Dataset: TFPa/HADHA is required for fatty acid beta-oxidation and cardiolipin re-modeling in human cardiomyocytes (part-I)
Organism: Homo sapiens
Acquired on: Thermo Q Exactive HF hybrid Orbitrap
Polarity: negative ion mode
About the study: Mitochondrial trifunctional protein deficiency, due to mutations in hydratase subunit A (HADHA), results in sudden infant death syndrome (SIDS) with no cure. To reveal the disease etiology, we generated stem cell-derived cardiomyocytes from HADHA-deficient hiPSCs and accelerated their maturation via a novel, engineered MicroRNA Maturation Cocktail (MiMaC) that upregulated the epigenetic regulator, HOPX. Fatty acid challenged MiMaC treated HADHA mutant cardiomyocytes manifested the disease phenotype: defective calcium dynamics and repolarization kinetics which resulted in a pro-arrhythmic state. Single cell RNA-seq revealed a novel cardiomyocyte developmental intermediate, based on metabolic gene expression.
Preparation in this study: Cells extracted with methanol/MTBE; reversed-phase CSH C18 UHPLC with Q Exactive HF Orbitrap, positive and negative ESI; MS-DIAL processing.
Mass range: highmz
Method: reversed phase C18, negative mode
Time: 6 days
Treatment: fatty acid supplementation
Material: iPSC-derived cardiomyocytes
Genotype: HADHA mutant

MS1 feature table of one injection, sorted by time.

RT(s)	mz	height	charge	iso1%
274	1579.1006	2.3e4	1	93
274	1691.0169	2.0e4	-	-
274	1544.0774	4.8e4	-	-
274	1682.0953	2.1e4	-	-
274	1573.0229	2.9e4	-	-
274	1628.0604	1.7e4	-	-
274	1656.0555	1.6e4	-	-
274	1520.0686	1.6e4	-	-
274	1546.0098	1.8e4	1	104
274	1227.7589	6.2e4	1	67
274	1545.0751	3.1e4	-	-
274	1524.0282	3.1e4	1	90
274	1602.0817	2.1e4	-	-
274	1518.0546	4.1e4	1	80
274	1551.0483	3.2e4	1	62
274	1287.7824	2.8e4	1	72
274	1605.0245	1.8e4	1	92
274	1692.0186	1.7e4	-	-
275	1277.8125	3.6e4	1	60
275	1557.1072	1.8e4	-	-
275	1644.0215	1.8e4	1	114
275	1263.7350	1.7e4	1	65
275	1561.0900	1.1e5	1	89
275	1465.0759	7.2e4	-	-
275	1670.1282	1.9e4	-	-
275	1603.0955	1.6e4	1	116
275	1537.0901	7.3e4	1	70
275	1529.1337	6.2e4	1	89
275	1558.1113	2.8e4	1	145
275	1566.1167	2.8e4	-	-
275	1485.0654	2.5e4	1	59
275	1501.1114	1.9e4	-	-
275	1630.1243	1.7e4	-	-
276	1439.0614	8.4e4	-	-
276	1541.1217	1.2e5	1	39
276	1543.1500	1.1e5	1	83
276	1522.1103	7.1e4	1	81
276	1588.1192	5.0e4	1	94
276	1500.1155	2.7e4	-	-
276	1555.1371	2.5e4	-	-
276	1853.8977	2.4e4	1	89
276	1502.1087	2.3e4	-	-
276	1882.4064	2.1e4	-	-
276	1889.4097	1.9e4	-	-
276	1603.1287	1.7e4	-	-
276	1508.0822	1.7e4	1	103
276	1690.1264	1.6e4	-	-
276	1631.1298	1.5e4	1	99
276	1341.0199	1.5e4	1	68
276	1798.8987	1.2e5	-	-
276	1798.3981	1.2e5	-	-
276	1446.6136	1.2e5	2	191
276	1319.0383	1.1e5	1	78
276	1463.0803	9.0e4	-	-
276	1404.1287	8.0e4	1	83
276	1469.1544	7.3e4	1	26
276	1614.1399	7.3e4	1	95
276	1600.1352	6.6e4	1	81
276	1494.1105	6.4e4	-	-
276	1449.0954	6.1e4	-	-
276	1837.9017	6.0e4	1	78
276	1486.1306	5.1e4	1	90
276	1333.0544	4.9e4	-	-
276	1608.1230	4.2e4	-	-
276	1825.8967	4.1e4	1	63
276	1508.1838	4.0e4	-	-
276	1840.3960	3.8e4	1	69
276	1819.9100	3.7e4	-	-
276	1599.1337	3.6e4	-	-
276	1573.1153	3.3e4	1	146
276	1846.3999	3.3e4	1	65
276	1827.4114	3.3e4	2	117
276	1820.4113	3.2e4	-	-
276	1864.9053	3.1e4	1	104
276	1433.6064	3.0e4	-	-
276	1877.9086	2.9e4	-	-
276	1891.9146	2.9e4	1	74
276	1859.9085	2.9e4	1	94
276	1853.3994	2.8e4	1	87
276	1623.1943	2.6e4	1	118
276	1793.3917	2.4e4	-	-
276	1868.9056	2.2e4	-	-
276	1800.9024	2.2e4	-	-
276	1833.3961	2.1e4	1	95
276	1870.9034	2.1e4	-	-
276	1889.9069	2.0e4	-	-
276	1791.8888	2.0e4	1	132
276	1335.0612	2.0e4	-	-
276	1774.4006	2.0e4	-	-
276	1415.0607	1.9e4	-	-
276	1485.6055	1.8e4	-	-
276	1886.9043	1.8e4	1	113
276	1398.0400	1.7e4	1	73
276	1875.3992	1.6e4	1	139
276	1901.3944	1.6e4	1	81
276	1873.8990	2.0e4	-	-
276	1784.8877	1.9e4	2	205
276	1900.8979	1.7e4	-	-
277	1797.4032	3.2e4	2	235
277	1868.4037	2.4e4	-	-
277	1832.8961	2.3e4	1	78
277	1883.4073	2.2e4	1	119
277	1453.6190	2.2e4	-	-
277	1823.9047	1.2e5	1	58
277	1799.4002	1.1e5	1	37
277	1480.1203	1.0e5	-	-
277	1471.6186	1.0e5	-	-
277	1824.4041	9.9e4	1	52
277	1799.9004	7.1e4	-	-
277	1473.6195	5.6e4	-	-
277	1818.9136	5.5e4	-	-
277	1458.6182	4.7e4	2	143
277	1857.4226	4.5e4	1	90
277	1334.0576	4.5e4	-	-
277	1838.4014	4.4e4	1	90
277	1787.9177	4.3e4	1	30
277	1434.1073	4.3e4	2	97
277	1819.4085	4.1e4	-	-
277	1891.4156	3.1e4	1	77
277	1820.9090	3.1e4	-	-
277	1869.9030	3.0e4	-	-
277	1863.8994	2.8e4	-	-
277	1821.4081	2.5e4	-	-
277	1390.1129	2.5e4	-	-
277	1806.9003	2.3e4	-	-
277	1885.9054	2.0e4	-	-
277	1713.8711	1.8e4	-	-
277	1807.4016	1.7e4	-	-
277	1416.0635	1.6e4	-	-
277	1851.9130	5.6e4	1	60
277	1881.4163	3.0e4	-	-
277	1870.4041	2.0e4	-	-
277	1498.6138	1.9e4	-	-
277	1855.4034	1.6e4	2	138
277	1466.6294	1.6e4	-	-
277	1788.4149	2.4e4	-	-
277	1846.8995	2.4e4	1	86
277	1796.3974	1.7e4	-	-
277	1804.9056	7.1e4	-	-
277	1786.9189	7.0e4	-	-
277	1792.3916	2.2e4	-	-
277	1391.1164	2.2e4	-	-
277	1813.9058	1.8e4	-	-
278	1815.4273	8.7e4	2	237
278	1786.4171	8.2e4	1	62
278	1594.1518	6.7e4	1	36
278	1849.4156	6.4e4	2	159
278	1425.6075	6.1e4	2	137
278	1805.4054	5.9e4	1	52
278	1857.9228	5.7e4	1	67
278	1801.4136	5.0e4	2	179
278	1805.9054	4.8e4	-	-
278	1852.4053	4.4e4	-	-
278	1828.9071	4.4e4	1	118
278	1622.1387	4.4e4	-	-
278	1481.1234	4.0e4	-	-
278	1463.9307	3.8e4	-	-
278	1834.9080	3.7e4	2	221
278	1509.1877	3.7e4	1	52
278	1609.1190	3.6e4	1	45
278	1813.4048	3.5e4	-	-
278	1878.4137	3.5e4	2	202
278	1871.9145	3.3e4	2	132
278	1856.4150	3.2e4	2	150
278	1871.4109	3.1e4	1	137
278	1776.8915	3.1e4	2	195
278	1464.3657	3.0e4	1	95
278	1457.1428	3.0e4	2	143
278	1876.9072	2.8e4	-	-
278	1536.1439	2.8e4	-	-
278	1866.8999	2.7e4	1	120
278	1881.9120	2.6e4	-	-
278	1890.4103	2.5e4	2	135
278	1464.6447	2.5e4	1	110
278	1376.9110	2.4e4	-	-
278	1913.9131	2.2e4	1	81
278	1888.9283	1.8e4	-	-
278	1908.3974	1.7e4	-	-
278	1919.4150	1.7e4	1	116
278	1552.1214	1.7e4	-	-
278	1912.4121	1.6e4	1	127
278	1898.4098	1.6e4	-	-
278	1713.3693	1.6e4	-	-
278	1482.1460	1.6e4	-	-
278	1828.4085	5.1e4	1	77
278	1779.4110	4.0e4	1	43
278	1821.9059	3.8e4	2	129
278	1779.9164	3.3e4	-	-
278	1826.4034	3.0e4	-	-
278	1869.4056	2.8e4	-	-
278	1841.9068	2.7e4	2	219
278	1796.9014	2.7e4	-	-
278	1883.9169	2.7e4	-	-
278	1888.4124	1.9e4	-	-
278	1774.9016	1.8e4	-	-
278	1906.4117	1.7e4	-	-
279	1848.9107	3.6e4	-	-
279	1906.9057	1.6e4	-	-
279	1623.1255	2.3e4	-	-
279	1465.6327	1.7e4	-	-
279	1505.1244	1.2e5	1	51
279	1867.4044	2.9e4	-	-
279	1790.8971	1.9e4	-	-
279	1791.3906	1.8e4	-	-
279	1814.3996	1.7e4	-	-
279	1375.9092	1.7e4	-	-
279	1919.9149	1.6e4	1	132
279	1912.9119	1.6e4	-	-
279	1921.4209	1.6e4	-	-
279	1297.8264	2.9e4	-	-
279	1482.1590	1.8e4	1	73
279	1875.8981	1.8e4	-	-
279	1438.6152	1.7e4	-	-
279	1531.0969	1.6e4	-	-
279	1469.0648	1.6e4	-	-
279	1907.9025	1.6e4	1	82
279	1450.6147	1.8e4	1	130
279	1440.6160	1.8e4	-	-
280	1270.8083	3.0e4	-	-
280	1473.1162	1.1e5	1	82
280	1295.8208	8.7e4	1	76
280	1811.9029	7.6e4	1	57
280	1812.4027	6.3e4	-	-
280	1585.1088	4.5e4	1	106
280	1439.1263	2.4e4	2	100
280	1672.1374	1.2e5	1	89
280	1459.6175	1.1e5	2	125
280	1497.1020	8.6e4	1	99
280	1511.0780	5.1e4	1	94
280	1536.0741	2.8e4	-	-
280	1662.1092	2.6e4	1	88
280	1658.1224	2.5e4	1	130
280	1551.1411	2.1e4	-	-
280	1647.1351	1.9e4	-	-
280	1527.1177	1.9e4	-	-
280	1623.1947	1.8e4	-	-
280	1632.1209	1.8e4	-	-
280	1889.8910	1.7e4	-	-
280	1564.1147	6.4e4	1	112
280	1495.0908	5.0e4	1	72
280	1776.1375	4.6e4	1	105
280	1269.8051	3.8e4	-	-
280	1553.1322	3.3e4	-	-
280	1486.6105	2.9e4	1	55
280	1362.0818	2.7e4	1	104
280	1499.6216	2.2e4	2	112
280	1239.7584	2.1e4	1	62
280	1575.1302	2.0e4	-	-
280	1470.0659	1.8e4	-	-
280	1485.0600	1.7e4	-	-
280	1696.1374	1.7e4	-	-
280	1561.0929	8.1e4	1	105
280	1567.1483	5.6e4	-	-
280	1612.1064	2.1e4	-	-
280	1633.0893	1.9e4	-	-
280	1798.1175	1.9e4	1	79
280	1683.1111	1.6e4	1	105
281	1669.1333	5.0e4	1	53
281	1613.0868	3.9e4	-	-
281	1677.1126	3.7e4	-	-
281	1271.7849	3.0e4	1	75
281	1778.1459	2.9e4	-	-
281	1634.0969	2.6e4	1	67
281	1660.1179	2.4e4	1	69
281	1612.0818	2.1e4	-	-
281	1632.0939	1.8e4	-	-
281	1910.3354	1.8e4	1	126
281	1680.0880	1.5e4	1	111
281	1331.8072	1.5e4	1	62
281	1643.1104	1.2e5	1	83
281	1600.0818	9.0e4	1	101
281	1576.0860	8.5e4	-	-
281	1723.0974	8.1e4	1	97
281	1625.0828	5.1e4	-	-
281	1584.0881	4.6e4	-	-
281	1653.1122	4.6e4	1	51
281	1608.0875	4.4e4	1	76
281	1598.0634	3.8e4	1	94
281	1693.1359	3.8e4	1	90
281	1574.0507	3.7e4	1	76
281	1745.0793	3.4e4	1	91
281	1606.0871	3.2e4	1	78
281	1630.1003	2.7e4	-	-
281	1685.1216	2.5e4	-	-
281	1697.0662	2.4e4	1	124
281	1536.0963	2.0e4	-	-
281	1631.0640	2.0e4	-	-
281	1695.0529	2.0e4	-	-
281	1752.1322	1.8e4	1	42
281	1655.0712	1.7e4	-	-
281	1581.0828	1.7e4	-	-
281	1580.1071	1.6e4	-	-
281	1566.0751	3.7e4	-	-
281	1664.1018	1.8e4	1	105
282	1652.1063	9.3e4	-	-
282	1577.0950	8.6e4	1	69
282	1624.0714	6.6e4	-	-
282	1727.1249	5.4e4	1	75
282	1588.0827	4.4e4	-	-
282	1614.0746	4.3e4	1	113
282	1670.0467	4.2e4	1	132
282	1289.7721	4.2e4	1	66
282	1598.0873	3.9e4	1	92
282	1469.1310	3.4e4	-	-
282	1551.0868	2.9e4	-	-
282	1664.0760	2.4e4	-	-
282	1686.1295	2.1e4	-	-
282	1678.1158	2.1e4	-	-
282	1751.1219	1.9e4	-	-
282	1722.0822	1.7e4	-	-
282	1707.1068	1.7e4	1	72
282	1443.0766	1.7e4	-	-
282	1480.0578	1.5e4	1	140
282	1963.3169	1.5e4	1	107
282	1590.0692	1.1e5	1	94
282	1640.0926	8.4e4	1	98
282	1492.0558	4.6e4	1	67
282	1603.1166	4.6e4	-	-
282	1454.1013	3.6e4	1	53
282	1582.1032	3.0e4	1	83
282	1695.1371	2.3e4	-	-
282	1694.0408	2.3e4	-	-
282	1500.0579	3.1e4	1	76
282	1526.0679	2.5e4	1	99
282	1639.1112	2.2e4	-	-
282	1365.0420	1.6e4	1	117
282	1556.0980	5.5e4	1	90
282	1622.0597	4.7e4	-	-
282	1549.0901	4.6e4	1	81
282	1524.0636	3.8e4	-	-
282	1450.0419	2.3e4	1	57
282	1468.0380	2.0e4	-	-
282	1647.0492	1.9e4	-	-
282	1506.0744	6.2e4	-	-
282	1532.0919	4.8e4	1	87
282	1474.0710	4.3e4	1	44
282	1604.1112	3.1e4	-	-
282	1548.1123	5.2e4	-	-
282	1453.1014	3.9e4	-	-
282	1530.1227	3.3e4	-	-
282	1496.0488	3.1e4	1	85
283	1477.0686	2.7e4	-	-
283	1990.3335	1.7e4	-	-
283	1914.2989	6.9e4	-	-
283	1507.0817	6.3e4	-	-
283	1386.9226	1.8e4	-	-
283	1467.1167	1.0e5	-	-
283	1546.1038	1.0e5	1	93
283	1446.0325	7.6e4	1	81
283	1913.2962	6.1e4	-	-
283	1915.3027	4.2e4	-	-
283	1540.5574	2.5e4	1	75
283	1943.3516	2.3e4	1	70
283	1499.0423	2.1e4	-	-
283	1943.8569	2.1e4	1	57
283	1338.9262	1.7e4	2	116
283	1565.0625	7.5e4	-	-
283	1528.1057	5.8e4	1	102
283	1552.0786	5.6e4	1	79
283	1539.0993	5.2e4	-	-
283	1469.1064	4.3e4	-	-
283	1939.3134	4.2e4	1	108
283	1892.8551	3.5e4	1	99
283	1893.3449	3.3e4	1	76
283	1501.6038	3.2e4	1	65
283	1878.8766	3.1e4	2	115
283	1865.8797	2.9e4	2	126
283	1918.3579	2.8e4	1	68
283	1426.0291	2.7e4	1	97
283	1904.3663	2.7e4	2	137
283	1827.3733	2.3e4	2	139
283	1881.3687	2.3e4	1	85
283	1387.4228	2.2e4	1	65
283	1525.0538	2.1e4	-	-
283	1544.1519	2.1e4	-	-
283	1930.8577	2.1e4	1	81
283	1918.8548	2.0e4	-	-
283	1373.9150	2.0e4	2	159
283	1930.3631	1.9e4	-	-
283	1738.7024	1.6e4	1	95
284	1513.6082	2.8e4	1	108
284	1387.9217	1.8e4	-	-
284	1474.6107	4.8e4	2	103
284	1502.0921	2.1e4	2	97
284	1839.3899	1.6e4	2	205
284	1479.1177	8.5e4	1	102
284	1622.0463	6.0e4	1	99
284	1828.3631	4.8e4	2	140
284	1236.7942	4.3e4	1	29
284	1436.0598	4.2e4	1	73
284	1514.0375	3.8e4	1	68
284	1905.8540	3.5e4	1	59
284	1880.3731	3.5e4	-	-
284	1499.6113	3.3e4	1	99
284	1526.6139	3.2e4	2	141
284	1692.0362	3.2e4	1	83
284	1489.5968	3.0e4	1	47
284	1906.3571	2.9e4	-	-
284	1402.0478	2.8e4	-	-
284	1891.8671	2.7e4	-	-
